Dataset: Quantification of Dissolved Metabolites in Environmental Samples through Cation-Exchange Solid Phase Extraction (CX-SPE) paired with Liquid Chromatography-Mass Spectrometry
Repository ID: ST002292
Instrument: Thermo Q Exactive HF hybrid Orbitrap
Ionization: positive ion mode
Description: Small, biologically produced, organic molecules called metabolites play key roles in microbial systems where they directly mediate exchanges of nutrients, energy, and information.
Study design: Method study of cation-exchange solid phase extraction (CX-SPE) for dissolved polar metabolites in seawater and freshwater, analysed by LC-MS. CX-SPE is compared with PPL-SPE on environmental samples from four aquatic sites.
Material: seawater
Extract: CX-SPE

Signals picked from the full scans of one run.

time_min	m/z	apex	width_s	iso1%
21.00	346.844	1.9e4	93	-
21.02	296.918	5.2e4	168	-
21.02	227.176	2.3e4	277	-
21.02	240.919	2.3e4	166	-
21.02	286.859	2.2e4	114	-
21.02	486.865	2.0e4	49	-
21.02	526.884	1.9e4	93	-
21.02	262.872	1.9e4	128	-
21.02	326.852	1.6e4	135	-
21.07	145.076	1.3e5	414	-
21.07	292.876	4.7e4	145	-
21.07	226.905	3.9e4	125	-
21.07	184.920	3.0e4	143	-
21.08	318.901	5.2e4	142	-
21.08	268.894	3.9e4	94	-
21.08	244.906	2.1e4	143	-
21.08	294.874	1.6e4	149	-
21.08	128.071	1.6e4	116	-
21.10	332.869	2.1e4	106	-
21.10	194.998	1.8e4	140	-
21.12	210.930	1.9e4	39	-
21.15	162.929	3.6e4	143	-
21.15	129.957	3.5e4	222	-
21.15	202.934	2.6e4	189	-
21.15	136.950	1.7e4	158	-
21.17	161.050	3.2e4	123	-
21.17	380.900	2.8e4	132	-
21.17	115.964	2.5e4	68	-
21.18	193.002	4.0e4	92	-
21.18	143.154	1.9e4	64	-
21.20	139.123	7.5e4	114	-
21.22	270.885	1.1e5	171	-
21.22	119.040	2.4e4	106	-
21.23	340.883	8.0e4	125	-
21.23	230.917	5.4e4	112	-
21.23	202.180	2.1e4	437	-
21.23	232.912	1.9e4	40	-
21.26	121.966	1.9e4	185	-
21.26	222.950	1.8e4	71	-
21.26	270.909	1.7e4	56	-
21.28	82.946	2.5e4	215	-
21.28	214.984	2.4e4	51	-
21.28	374.904	1.9e4	55	-
21.30	202.922	6.7e4	142	-
21.30	382.130	4.9e4	51	-
21.30	208.934	4.5e4	44	-
21.30	178.986	4.1e4	64	-
21.30	200.968	2.3e4	39	-
21.30	446.847	2.2e4	104	-
21.30	464.883	1.8e4	143	-
21.30	292.036	1.8e4	50	-
21.30	274.936	1.8e4	149	-
21.31	141.984	2.2e4	41	-
21.31	212.212	1.5e4	51	-
21.33	157.029	1.9e4	90	-
21.34	180.045	5.4e4	272	-
21.34	308.886	1.9e4	70	-
21.34	159.055	1.6e4	142	-
21.34	416.842	1.6e4	20	-
21.36	294.952	5.0e4	40	-
21.36	220.887	3.3e4	182	-
21.36	123.041	2.7e4	227	-
21.36	186.953	2.3e4	44	-
21.36	296.045	2.1e4	23	-
21.36	424.865	2.0e4	169	-
21.36	184.181	1.9e4	60	-
21.36	164.971	1.9e4	42	-
21.38	167.154	1.8e4	81	-
21.39	61.068	3.8e4	468	-
21.46	96.958	2.5e4	177	-
21.52	96.081	1.2e5	4	-
21.52	112.063	1.1e5	3	-
21.52	168.113	9.7e4	5	-
21.52	141.114	8.4e4	5	-
21.52	105.066	7.8e4	3	-
21.52	115.123	7.1e4	23	-
21.52	123.092	7.0e4	4	-
